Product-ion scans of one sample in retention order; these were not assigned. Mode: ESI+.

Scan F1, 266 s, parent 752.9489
| m/z | rel. int. |
|---|---|
| 169.147 | 25 |
| 183.165 | 39 |
| 195.130 | 38 |
| 211.157 | 36 |
| 263.151 | 631 |
| 264.153 | 112 |
| 296.207 | 35 |
| 308.209 | 59 |
| 360.199 | 999 |
| 361.202 | 252 |
| 362.204 | 32 |
| 409.245 | 35 |
| 415.749 | 21 |
| 522.333 | 20 |
| 537.306 | 24 |
| 638.355 | 33 |
| 639.358 | 21 |
| 751.437 | 32 |

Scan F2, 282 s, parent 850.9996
| m/z | rel. int. |
|---|---|
| 169.149 | 514 |
| 183.164 | 194 |
| 197.143 | 126 |
| 211.157 | 224 |
| 231.183 | 454 |
| 232.186 | 78 |
| 310.218 | 81 |
| 324.235 | 210 |
| 338.141 | 594 |
| 339.143 | 98 |
| 409.213 | 563 |
| 410.218 | 99 |
| 437.207 | 999 |
| 438.209 | 227 |
| 441.311 | 263 |
| 550.288 | 212 |
| 607.306 | 92 |
| 615.875 | 90 |

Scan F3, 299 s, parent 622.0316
| m/z | rel. int. |
|---|---|
| 245.947 | 20 |
| 289.950 | 19 |
| 290.936 | 14 |
| 331.966 | 32 |
| 349.968 | 14 |
| 351.966 | 17 |
| 373.972 | 14 |
| 393.979 | 39 |
| 411.987 | 16 |
| 413.980 | 29 |
| 415.975 | 37 |
| 455.992 | 25 |
| 475.997 | 41 |
| 477.990 | 61 |
| 540.007 | 189 |
| 541.010 | 30 |
| 558.018 | 52 |
| 622.031 | 999 |

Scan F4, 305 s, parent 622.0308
| m/z | rel. int. |
|---|---|
| 189.102 | 24 |
| 269.953 | 19 |
| 287.956 | 19 |
| 289.955 | 21 |
| 311.956 | 16 |
| 331.963 | 36 |
| 351.967 | 19 |
| 393.976 | 43 |
| 413.982 | 33 |
| 415.975 | 21 |
| 455.989 | 32 |
| 457.982 | 15 |
| 476.001 | 49 |
| 477.990 | 92 |
| 540.008 | 150 |
| 541.013 | 27 |
| 558.021 | 70 |
| 622.031 | 999 |

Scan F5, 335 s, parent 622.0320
| m/z | rel. int. |
|---|---|
| 247.944 | 16 |
| 269.949 | 16 |
| 289.956 | 28 |
| 290.937 | 17 |
| 291.943 | 15 |
| 331.963 | 36 |
| 351.965 | 31 |
| 393.976 | 62 |
| 413.981 | 25 |
| 415.977 | 21 |
| 455.992 | 22 |
| 457.993 | 20 |
| 475.993 | 48 |
| 477.992 | 76 |
| 540.007 | 177 |
| 541.016 | 19 |
| 558.019 | 42 |
| 622.030 | 999 |

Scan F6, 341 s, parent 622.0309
| m/z | rel. int. |
|---|---|
| 269.948 | 16 |
| 289.952 | 37 |
| 290.938 | 26 |
| 329.968 | 19 |
| 331.964 | 30 |
| 333.957 | 18 |
| 351.966 | 24 |
| 393.975 | 59 |
| 413.984 | 22 |
| 415.976 | 42 |
| 455.991 | 30 |
| 457.981 | 22 |
| 475.998 | 32 |
| 477.989 | 63 |
| 540.006 | 166 |
| 541.007 | 22 |
| 558.018 | 57 |
| 622.030 | 999 |

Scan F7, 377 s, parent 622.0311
| m/z | rel. int. |
|---|---|
| 269.950 | 16 |
| 289.958 | 19 |
| 290.935 | 15 |
| 291.945 | 16 |
| 331.960 | 29 |
| 349.968 | 13 |
| 351.967 | 27 |
| 393.976 | 44 |
| 395.969 | 15 |
| 413.981 | 40 |
| 415.982 | 27 |
| 455.990 | 29 |
| 475.996 | 40 |
| 477.991 | 62 |
| 540.007 | 195 |
| 541.008 | 20 |
| 558.015 | 63 |
| 622.029 | 999 |

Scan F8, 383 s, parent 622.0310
| m/z | rel. int. |
|---|---|
| 247.943 | 20 |
| 287.954 | 15 |
| 289.955 | 23 |
| 290.942 | 14 |
| 291.945 | 14 |
| 331.961 | 37 |
| 353.962 | 15 |
| 393.975 | 53 |
| 413.980 | 27 |
| 415.977 | 35 |
| 455.986 | 31 |
| 457.982 | 16 |
| 475.996 | 44 |
| 477.990 | 41 |
| 540.009 | 154 |
| 541.005 | 24 |
| 558.018 | 41 |
| 622.029 | 999 |

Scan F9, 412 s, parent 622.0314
| m/z | rel. int. |
|---|---|
| 269.948 | 16 |
| 287.964 | 16 |
| 289.953 | 23 |
| 290.936 | 16 |
| 291.948 | 17 |
| 331.963 | 36 |
| 352.957 | 21 |
| 393.979 | 45 |
| 413.978 | 42 |
| 415.976 | 20 |
| 455.986 | 27 |
| 457.983 | 16 |
| 475.998 | 31 |
| 477.991 | 63 |
| 540.007 | 197 |
| 541.010 | 17 |
| 558.019 | 46 |
| 622.031 | 999 |

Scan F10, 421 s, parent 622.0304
| m/z | rel. int. |
|---|---|
| 269.943 | 16 |
| 289.955 | 39 |
| 290.934 | 23 |
| 291.944 | 26 |
| 311.956 | 29 |
| 331.965 | 30 |
| 333.949 | 17 |
| 351.965 | 24 |
| 393.976 | 56 |
| 413.979 | 25 |
| 415.974 | 29 |
| 455.988 | 45 |
| 475.997 | 53 |
| 477.988 | 68 |
| 540.009 | 179 |
| 541.007 | 24 |
| 558.016 | 47 |
| 622.031 | 999 |

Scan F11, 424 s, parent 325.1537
| m/z | rel. int. |
|---|---|
| 152.079 | 101 |
| 165.085 | 161 |
| 167.102 | 819 |
| 168.105 | 201 |
| 176.076 | 71 |
| 177.085 | 320 |
| 178.092 | 505 |
| 179.100 | 410 |
| 180.104 | 75 |
| 194.087 | 137 |
| 195.094 | 999 |
| 196.096 | 123 |
| 205.081 | 606 |
| 206.085 | 84 |
| 223.087 | 675 |
| 224.090 | 140 |
| 233.071 | 255 |
| 234.079 | 67 |

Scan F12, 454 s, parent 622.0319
| m/z | rel. int. |
|---|---|
| 126.013 | 13 |
| 267.954 | 13 |
| 287.953 | 25 |
| 289.952 | 13 |
| 290.939 | 15 |
| 331.962 | 25 |
| 333.958 | 15 |
| 351.963 | 30 |
| 393.978 | 49 |
| 413.982 | 23 |
| 415.980 | 19 |
| 455.991 | 28 |
| 475.995 | 37 |
| 477.990 | 61 |
| 540.006 | 167 |
| 541.007 | 21 |
| 558.018 | 46 |
| 622.030 | 999 |

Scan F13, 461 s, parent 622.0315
| m/z | rel. int. |
|---|---|
| 247.941 | 16 |
| 269.948 | 18 |
| 289.951 | 37 |
| 290.942 | 19 |
| 329.965 | 19 |
| 331.961 | 36 |
| 333.961 | 23 |
| 351.966 | 25 |
| 393.974 | 41 |
| 413.980 | 27 |
| 415.973 | 24 |
| 455.989 | 46 |
| 475.995 | 46 |
| 477.990 | 80 |
| 540.008 | 194 |
| 541.009 | 19 |
| 558.016 | 54 |
| 622.029 | 999 |

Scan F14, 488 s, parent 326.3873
| m/z | rel. int. |
|---|---|
| 186.237 | 157 |
| 187.237 | 28 |
| 326.386 | 999 |

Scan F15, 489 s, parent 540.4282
| m/z | rel. int. |
|---|---|
| 102.114 | 64 |
| 123.137 | 38 |
| 283.273 | 386 |
| 284.277 | 69 |
| 300.300 | 25 |
| 340.328 | 999 |
| 341.330 | 208 |
| 342.336 | 35 |
| 366.343 | 51 |
| 540.426 | 73 |

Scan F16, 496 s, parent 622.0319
| m/z | rel. int. |
|---|---|
| 269.946 | 22 |
| 274.943 | 19 |
| 289.954 | 24 |
| 290.936 | 20 |
| 331.961 | 31 |
| 351.965 | 43 |
| 353.956 | 17 |
| 393.973 | 36 |
| 413.982 | 34 |
| 415.980 | 18 |
| 455.995 | 56 |
| 475.996 | 46 |
| 477.991 | 71 |
| 540.006 | 226 |
| 541.006 | 24 |
| 558.014 | 52 |
| 619.431 | 30 |
| 622.029 | 999 |

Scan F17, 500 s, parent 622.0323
| m/z | rel. int. |
|---|---|
| 247.940 | 17 |
| 269.947 | 21 |
| 289.957 | 25 |
| 290.941 | 15 |
| 331.963 | 38 |
| 351.965 | 23 |
| 373.971 | 16 |
| 393.979 | 42 |
| 413.984 | 39 |
| 415.977 | 27 |
| 455.992 | 35 |
| 475.997 | 34 |
| 477.987 | 76 |
| 540.006 | 159 |
| 541.006 | 21 |
| 558.022 | 47 |
| 619.435 | 18 |
| 622.030 | 999 |

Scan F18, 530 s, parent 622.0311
| m/z | rel. int. |
|---|---|
| 247.946 | 16 |
| 287.959 | 26 |
| 289.953 | 24 |
| 331.958 | 26 |
| 351.966 | 43 |
| 373.959 | 18 |
| 393.977 | 59 |
| 413.980 | 30 |
| 415.981 | 29 |
| 455.988 | 32 |
| 457.985 | 21 |
| 475.996 | 34 |
| 477.992 | 69 |
| 497.284 | 16 |
| 540.008 | 195 |
| 541.012 | 18 |
| 558.014 | 64 |
| 622.030 | 999 |

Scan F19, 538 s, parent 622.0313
| m/z | rel. int. |
|---|---|
| 287.961 | 26 |
| 289.952 | 24 |
| 290.941 | 17 |
| 329.969 | 19 |
| 331.962 | 33 |
| 351.966 | 25 |
| 373.977 | 23 |
| 393.977 | 52 |
| 413.980 | 26 |
| 415.977 | 24 |
| 455.992 | 39 |
| 475.998 | 40 |
| 477.990 | 104 |
| 540.008 | 176 |
| 541.010 | 16 |
| 558.018 | 63 |
| 622.032 | 999 |

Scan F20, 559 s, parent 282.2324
| m/z | rel. int. |
|---|---|
| 134.115 | 401 |
| 135.117 | 43 |
| 169.105 | 15 |
| 170.112 | 15 |
| 210.141 | 87 |
| 211.148 | 97 |
| 212.148 | 20 |
| 282.232 | 999 |

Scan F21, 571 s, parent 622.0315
| m/z | rel. int. |
|---|---|
| 269.946 | 15 |
| 289.953 | 19 |
| 290.933 | 18 |
| 291.948 | 14 |
| 331.961 | 26 |
| 333.960 | 21 |
| 351.965 | 22 |
| 353.963 | 14 |
| 393.974 | 42 |
| 413.978 | 40 |
| 415.973 | 36 |
| 455.992 | 28 |
| 475.993 | 33 |
| 477.987 | 63 |
| 540.008 | 163 |
| 541.001 | 17 |
| 558.017 | 46 |
| 622.029 | 999 |

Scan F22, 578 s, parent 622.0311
| m/z | rel. int. |
|---|---|
| 289.958 | 18 |
| 329.973 | 17 |
| 331.964 | 33 |
| 351.970 | 29 |
| 393.975 | 40 |
| 413.979 | 23 |
| 415.973 | 23 |
| 455.990 | 29 |
| 476.003 | 28 |
| 477.989 | 51 |
| 540.004 | 138 |
| 541.011 | 27 |
| 558.017 | 60 |
| 622.029 | 999 |

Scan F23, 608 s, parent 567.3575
| m/z | rel. int. |
|---|---|
| 157.118 | 314 |
| 163.126 | 38 |
| 203.158 | 32 |
| 219.186 | 282 |
| 236.133 | 31 |
| 237.138 | 31 |
| 249.136 | 33 |
| 251.154 | 192 |
| 282.289 | 34 |
| 292.189 | 27 |
| 306.211 | 25 |
| 307.214 | 293 |
| 308.216 | 36 |
| 363.274 | 999 |
| 364.279 | 143 |
| 513.371 | 108 |

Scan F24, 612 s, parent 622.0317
| m/z | rel. int. |
|---|---|
| 289.952 | 20 |
| 331.966 | 31 |
| 393.977 | 45 |
| 413.981 | 38 |
| 415.977 | 27 |
| 455.992 | 43 |
| 475.995 | 47 |
| 477.990 | 75 |
| 540.006 | 173 |
| 541.009 | 23 |
| 558.014 | 52 |
| 620.423 | 35 |
| 622.029 | 999 |

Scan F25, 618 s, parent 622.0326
| m/z | rel. int. |
|---|---|
| 219.186 | 17 |
| 269.946 | 23 |
| 289.954 | 29 |
| 290.936 | 18 |
| 323.207 | 34 |
| 331.962 | 40 |
| 351.969 | 20 |
| 393.975 | 32 |
| 413.977 | 49 |
| 415.978 | 17 |
| 455.988 | 35 |
| 475.997 | 40 |
| 477.988 | 67 |
| 540.006 | 171 |
| 541.008 | 27 |
| 558.019 | 56 |
| 585.427 | 22 |
| 622.028 | 999 |

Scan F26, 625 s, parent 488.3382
| m/z | rel. int. |
|---|---|
| 249.078 | 231 |
| 305.139 | 414 |
| 306.140 | 89 |
| 361.198 | 999 |
| 362.202 | 136 |
| 417.258 | 425 |
| 418.261 | 67 |
| 473.325 | 53 |

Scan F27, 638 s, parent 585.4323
| m/z | rel. int. |
|---|---|
| 163.127 | 85 |
| 173.110 | 93 |
| 203.157 | 47 |
| 219.187 | 934 |
| 220.187 | 188 |
| 249.139 | 109 |
| 267.148 | 168 |
| 305.198 | 210 |
| 306.201 | 58 |
| 323.206 | 176 |
| 379.269 | 117 |
| 380.271 | 37 |
| 455.293 | 40 |
| 473.302 | 43 |
| 529.368 | 93 |
| 585.430 | 999 |

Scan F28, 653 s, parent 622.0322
| m/z | rel. int. |
|---|---|
| 274.945 | 20 |
| 287.953 | 23 |
| 289.952 | 32 |
| 331.961 | 26 |
| 351.966 | 32 |
| 393.975 | 28 |
| 413.980 | 27 |
| 415.982 | 21 |
| 455.992 | 50 |
| 475.995 | 46 |
| 477.990 | 83 |
| 540.006 | 157 |
| 558.019 | 47 |
| 622.028 | 999 |

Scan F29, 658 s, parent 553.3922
| m/z | rel. int. |
|---|---|
| 369.215 | 32 |
| 551.373 | 47 |
| 553.390 | 999 |

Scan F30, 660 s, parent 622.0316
| m/z | rel. int. |
|---|---|
| 331.963 | 37 |
| 393.978 | 56 |
| 399.143 | 30 |
| 413.980 | 49 |
| 449.225 | 30 |
| 455.201 | 34 |
| 455.994 | 46 |
| 477.988 | 91 |
| 511.261 | 40 |
| 540.005 | 158 |
| 541.008 | 36 |
| 558.020 | 44 |
| 583.331 | 52 |
| 619.116 | 34 |
| 622.030 | 999 |

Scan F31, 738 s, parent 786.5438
| m/z | rel. int. |
|---|---|
| 122.116 | 88 |
| 123.113 | 260 |
| 124.106 | 999 |
| 125.105 | 110 |
| 383.145 | 48 |
| 439.203 | 113 |
| 440.209 | 62 |
| 495.266 | 304 |
| 496.271 | 94 |
| 551.323 | 180 |
| 552.332 | 85 |
| 607.391 | 256 |
| 608.397 | 82 |
| 663.450 | 74 |

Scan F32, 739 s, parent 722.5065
| m/z | rel. int. |
|---|---|
| 327.089 | 45 |
| 383.146 | 114 |
| 384.148 | 50 |
| 439.205 | 453 |
| 440.209 | 107 |
| 495.267 | 999 |
| 496.268 | 287 |
| 497.269 | 47 |
| 551.328 | 942 |
| 552.330 | 362 |
| 553.332 | 84 |
| 607.389 | 666 |
| 608.397 | 169 |
| 663.455 | 148 |
| 664.457 | 52 |
| 685.437 | 434 |
| 686.432 | 70 |

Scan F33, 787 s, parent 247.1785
| m/z | rel. int. |
|---|---|
| 107.081 | 84 |
| 124.107 | 999 |
| 125.110 | 73 |
| 148.105 | 330 |
| 165.132 | 112 |
| 189.124 | 46 |

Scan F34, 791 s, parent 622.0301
| m/z | rel. int. |
|---|---|
| 393.975 | 57 |
| 477.987 | 81 |
| 540.003 | 208 |
| 558.017 | 48 |
| 622.029 | 999 |

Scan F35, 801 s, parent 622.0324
| m/z | rel. int. |
|---|---|
| 247.947 | 16 |
| 269.945 | 24 |
| 287.956 | 14 |
| 289.950 | 26 |
| 331.962 | 26 |
| 333.955 | 14 |
| 351.967 | 26 |
| 373.965 | 14 |
| 393.975 | 46 |
| 413.978 | 34 |
| 415.975 | 26 |
| 455.989 | 34 |
| 475.996 | 28 |
| 477.991 | 59 |
| 540.005 | 185 |
| 541.008 | 15 |
| 558.019 | 51 |
| 622.029 | 999 |

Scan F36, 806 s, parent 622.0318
| m/z | rel. int. |
|---|---|
| 267.949 | 14 |
| 287.954 | 16 |
| 289.955 | 15 |
| 290.935 | 13 |
| 329.967 | 12 |
| 331.961 | 31 |
| 351.972 | 19 |
| 393.975 | 55 |
| 413.980 | 26 |
| 415.976 | 23 |
| 455.989 | 31 |
| 457.987 | 12 |
| 475.998 | 32 |
| 477.991 | 70 |
| 540.008 | 152 |
| 541.007 | 19 |
| 558.016 | 54 |
| 622.030 | 999 |

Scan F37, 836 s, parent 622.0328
| m/z | rel. int. |
|---|---|
| 269.948 | 17 |
| 274.945 | 14 |
| 289.949 | 21 |
| 290.937 | 14 |
| 331.961 | 27 |
| 333.956 | 12 |
| 351.965 | 20 |
| 393.973 | 45 |
| 413.979 | 29 |
| 415.977 | 24 |
| 455.987 | 25 |
| 457.988 | 14 |
| 475.991 | 43 |
| 477.989 | 66 |
| 540.007 | 141 |
| 541.006 | 14 |
| 558.015 | 50 |
| 622.029 | 999 |

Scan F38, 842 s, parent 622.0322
| m/z | rel. int. |
|---|---|
| 269.950 | 15 |
| 287.958 | 17 |
| 289.953 | 21 |
| 291.952 | 13 |
| 311.957 | 14 |
| 331.963 | 27 |
| 351.970 | 19 |
| 393.979 | 44 |
| 413.982 | 38 |
| 415.976 | 22 |
| 455.993 | 37 |
| 457.993 | 14 |
| 475.999 | 42 |
| 477.991 | 64 |
| 540.010 | 164 |
| 541.009 | 20 |
| 558.018 | 44 |
| 622.032 | 999 |

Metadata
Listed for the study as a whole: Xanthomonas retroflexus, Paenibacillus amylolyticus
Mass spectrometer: microTOF LC
Study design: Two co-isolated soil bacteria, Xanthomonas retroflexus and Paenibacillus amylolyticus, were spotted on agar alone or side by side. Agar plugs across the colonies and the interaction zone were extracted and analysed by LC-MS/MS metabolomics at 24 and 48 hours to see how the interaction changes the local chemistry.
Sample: medium: 50% tryptic soy agar; time: 24 h; extract: pooled methanol, butanol and ethyl acetate
Study: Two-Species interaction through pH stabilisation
